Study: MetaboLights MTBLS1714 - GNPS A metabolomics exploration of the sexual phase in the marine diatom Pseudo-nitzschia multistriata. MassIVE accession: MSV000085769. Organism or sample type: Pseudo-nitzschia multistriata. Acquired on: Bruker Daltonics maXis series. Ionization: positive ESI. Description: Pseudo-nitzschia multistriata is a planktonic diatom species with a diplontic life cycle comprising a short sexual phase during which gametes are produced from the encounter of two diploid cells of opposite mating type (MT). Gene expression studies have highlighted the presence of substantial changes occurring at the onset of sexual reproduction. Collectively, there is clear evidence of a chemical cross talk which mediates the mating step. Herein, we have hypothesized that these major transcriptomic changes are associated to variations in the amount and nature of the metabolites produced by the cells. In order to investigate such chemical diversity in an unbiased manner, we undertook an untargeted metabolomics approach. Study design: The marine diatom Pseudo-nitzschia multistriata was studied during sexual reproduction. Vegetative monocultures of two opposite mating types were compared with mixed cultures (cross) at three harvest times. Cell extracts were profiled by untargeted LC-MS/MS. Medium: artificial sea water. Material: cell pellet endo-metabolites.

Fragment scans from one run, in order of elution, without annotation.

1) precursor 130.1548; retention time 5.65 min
- high (>20%): 88.9815, 86.0965, 78.9971, 74.0964

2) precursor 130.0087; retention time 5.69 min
- high (>20%): 86.0971, 74.0967

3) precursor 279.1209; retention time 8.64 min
- high (>20%): 279.1211
- mid (5-20%): 191.1042
- low (<5%): 233.1148

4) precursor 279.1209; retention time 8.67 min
- high (>20%): 279.1212
- mid (5-20%): 191.1042
- low (<5%): 233.1152

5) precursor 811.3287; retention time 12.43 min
- high (>20%): 425.1570, 410.1660, 409.1624
- mid (5-20%): 426.1597, 425.1361
- low (<5%): 427.2306, 411.1687

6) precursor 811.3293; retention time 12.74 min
- high (>20%): 410.1649, 409.1620
- mid (5-20%): 425.1582
- low (<5%): 426.1608, 425.1362, 411.1705

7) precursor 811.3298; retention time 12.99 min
- high (>20%): 425.1564, 410.1657, 409.1623
- mid (5-20%): 426.1600, 425.1378
- low (<5%): 426.1410, 411.1678

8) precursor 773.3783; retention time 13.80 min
- high (>20%): 387.1933, 331.1307, 175.0155
- mid (5-20%): 388.1969, 332.1342, 176.0191, 83.0491
- low (<5%): 389.1990, 275.0682, 227.0468, 71.0490

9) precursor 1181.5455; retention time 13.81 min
- high (>20%): 410.1787, 409.1752
- mid (5-20%): 796.3638, 795.3611

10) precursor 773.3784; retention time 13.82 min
- high (>20%): 388.1965, 387.1930, 331.1304, 175.0156
- mid (5-20%): 332.1339, 176.0192, 83.0491
- low (<5%): 389.1986, 275.0679, 227.0469, 71.0490

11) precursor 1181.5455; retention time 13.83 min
- high (>20%): 410.1785, 409.1750
- mid (5-20%): 795.3600
- low (<5%): 796.3634, 411.1810

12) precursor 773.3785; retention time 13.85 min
- high (>20%): 387.1935, 331.1308, 175.0156
- mid (5-20%): 388.1971, 332.1342, 176.0190, 83.0492
- low (<5%): 389.1985, 275.0681, 227.0471, 71.0491

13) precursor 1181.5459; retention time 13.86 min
- high (>20%): 410.1786, 409.1752
- mid (5-20%): 795.3604
- low (<5%): 796.3638, 411.1817

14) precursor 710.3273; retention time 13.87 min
- high (>20%): 409.1750, 324.1417, 277.1407
- mid (5-20%): 410.1783, 325.1457, 155.0314, 123.1175
- low (<5%): 278.1446, 81.0699

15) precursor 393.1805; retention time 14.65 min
- high (>20%): 393.1806
- mid (5-20%): 257.0788, 119.0490

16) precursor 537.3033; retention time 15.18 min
- high (>20%): 537.3028, 119.0493
- mid (5-20%): 91.0542
- low (<5%): 265.1075

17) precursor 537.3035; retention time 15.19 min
- high (>20%): 537.3025, 119.0494
- low (<5%): 120.0525, 91.0543

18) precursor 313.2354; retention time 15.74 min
- high (>20%): 313.2357, 311.2559

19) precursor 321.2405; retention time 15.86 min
- high (>20%): 321.2401
- mid (5-20%): 319.2256

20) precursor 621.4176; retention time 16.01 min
- high (>20%): 621.4186, 227.9267
- mid (5-20%): 540.0058, 269.9367, 267.9417, 248.9168, 247.9337, 246.9212, 245.9369, 243.9402, 229.9221, 228.9104, 225.9312, 212.9156

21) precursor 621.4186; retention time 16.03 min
- high (>20%): 621.4174, 245.9365, 227.9263
- mid (5-20%): 540.0051, 267.9414, 248.9169, 247.9328, 246.9212, 243.9400, 229.9221, 228.9106, 225.9306, 212.9154, 210.9198

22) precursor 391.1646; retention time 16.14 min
- high (>20%): 391.1648, 335.1023
- low (<5%): 336.1036

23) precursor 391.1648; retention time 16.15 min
- high (>20%): 391.1650, 335.1026
- low (<5%): 336.1061, 279.0389, 120.9662

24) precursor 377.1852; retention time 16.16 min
- high (>20%): 377.1853, 309.1226
- low (<5%): 375.2508, 310.1261

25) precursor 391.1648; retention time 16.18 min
- high (>20%): 391.1651, 335.1028
- low (<5%): 336.1054, 279.0393, 120.9661

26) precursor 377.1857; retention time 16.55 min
- high (>20%): 377.1851
- mid (5-20%): 377.2665

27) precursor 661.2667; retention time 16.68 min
- high (>20%): 661.2658
- low (<5%): 621.2767, 565.2114

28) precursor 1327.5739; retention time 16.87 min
- high (>20%): 676.2847, 675.2817, 619.2184, 618.2116, 603.1879
- mid (5-20%): 1327.5743, 677.2928, 633.3080, 620.2224, 604.1909, 591.2251
- low (<5%): 678.2962, 634.3111, 563.1570

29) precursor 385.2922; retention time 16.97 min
- high (>20%): 385.2925
- low (<5%): 383.3132

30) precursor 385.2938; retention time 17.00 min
- high (>20%): 385.2921
- mid (5-20%): 147.1170
